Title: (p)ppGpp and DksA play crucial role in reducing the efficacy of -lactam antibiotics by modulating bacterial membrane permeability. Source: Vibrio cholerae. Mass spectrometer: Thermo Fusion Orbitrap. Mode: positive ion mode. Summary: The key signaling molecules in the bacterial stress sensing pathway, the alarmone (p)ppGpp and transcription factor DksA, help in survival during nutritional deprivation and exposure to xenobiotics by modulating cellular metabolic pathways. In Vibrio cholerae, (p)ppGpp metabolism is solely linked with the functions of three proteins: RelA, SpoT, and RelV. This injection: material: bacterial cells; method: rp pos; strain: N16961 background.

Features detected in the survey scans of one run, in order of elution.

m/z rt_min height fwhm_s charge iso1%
95.061 0.10 5.0e3 19 - -
305.252 0.13 3.9e3 14 - -
163.039 0.19 5.4e3 25 - -
173.080 0.19 4.1e3 11 - -
136.120 0.22 4.9e3 18 - -
83.049 0.22 4.8e3 21 - -
219.211 0.22 4.4e3 7 - -
252.189 0.25 3.8e3 11 - -
266.978 0.25 3.7e3 11 - -
150.006 0.28 4.9e3 11 - -
165.091 0.31 3.6e4 9 - -
374.103 0.31 8.4e3 16 - -
229.144 0.31 4.1e3 16 - -
159.113 0.34 5.3e3 19 - -
96.089 0.34 4.9e3 12 - -
265.216 0.34 4.0e3 12 - -
206.067 0.34 3.2e3 19 - -
286.282 0.37 5.1e3 12 - -
375.101 0.40 5.5e3 14 - -
430.089 0.40 5.4e3 16 - -
206.199 0.40 4.4e3 7 - -
189.001 0.40 4.4e3 16 - -
165.091 0.43 3.5e4 14 - -
431.086 0.43 4.3e3 21 - -
124.120 0.46 4.4e3 16 - -
205.122 0.49 5.2e3 9 - -
161.117 0.49 4.5e3 19 - -
161.012 0.55 4.7e4 5 - -
166.986 0.55 3.6e4 5 - -
143.997 0.55 2.7e4 5 - -
176.971 0.55 2.6e4 5 - -
177.007 0.55 2.3e4 5 - -
130.086 0.57 3.4e4 11 - -
185.115 0.60 4.1e4 9 - -
225.183 0.60 3.6e4 14 - -
441.298 0.60 3.6e4 11 - -
193.120 0.60 1.9e4 14 - -
237.183 0.60 1.8e4 11 - -
183.101 0.60 1.4e4 62 - -
156.077 0.66 4.0e4 5 - -
192.987 0.69 3.8e4 5 - -
271.263 0.72 2.1e4 191 - -
131.034 0.72 1.4e4 7 - -
132.066 0.75 1.3e4 39 - -
589.045 0.75 1.1e4 18 - -
146.081 0.75 1.1e4 50 - -
115.037 0.78 4.5e4 9 - -
257.074 0.78 4.3e4 7 - -
333.140 0.78 3.1e4 5 - -
405.010 0.78 3.0e4 18 - -
186.076 0.78 2.7e4 7 - -
320.145 0.78 2.3e4 9 - -
260.053 0.78 2.2e4 7 - -
207.098 0.78 1.7e4 7 - -
113.023 0.78 1.5e4 12 - -
114.055 0.78 1.3e4 120 - -
93.055 0.78 8.3e3 21 - -
179.107 0.78 7.5e3 11 - -
280.097 0.78 5.1e3 14 - -
261.037 0.81 4.3e4 11 - -
127.039 0.81 4.1e4 12 - -
117.102 0.81 3.7e4 9 - -
377.130 0.81 3.6e4 5 - -
144.066 0.81 3.5e4 12 - -
145.050 0.81 3.1e4 11 - -
174.100 0.81 2.8e4 5 - -
429.089 0.81 2.8e4 18 - -
97.029 0.81 2.5e4 9 - -
173.092 0.81 2.2e4 9 - -
88.039 0.81 1.7e4 9 - -
138.055 0.81 1.6e4 9 - -
85.029 0.81 1.5e4 12 - -
176.092 0.81 1.3e4 14 - -
119.086 0.81 1.2e4 28 - -
130.964 0.81 1.1e4 9 - -
163.060 0.81 9.8e3 20 - -
159.064 0.81 8.1e3 16 - -
119.070 0.81 7.9e3 57 - -
276.119 0.84 4.8e4 7 - -
347.025 0.84 3.9e4 7 - -
689.211 0.84 3.4e4 9 - -
582.061 0.84 2.5e4 12 - -
206.102 0.84 1.8e4 9 - -
217.118 0.84 1.5e4 5 - -
255.145 0.84 1.1e4 11 - -
851.264 0.84 1.0e4 9 - -
378.114 0.84 1.0e4 12 - -
206.066 0.84 1.0e4 11 - -
158.081 0.84 7.1e3 35 - -
652.053 0.87 1.6e4 12 - -
76.039 0.87 9.2e3 339 - -
128.071 0.87 8.1e3 25 - -
129.055 0.87 6.8e3 46 - -
217.032 0.90 1.3e4 7 - -
130.159 0.90 6.8e3 43 - -
195.138 0.90 6.3e3 30 - -
322.993 0.93 2.4e4 69 - -
362.985 0.93 1.1e4 27 - -
334.996 0.93 1.0e4 7 - -
207.159 0.93 6.0e3 20 - -
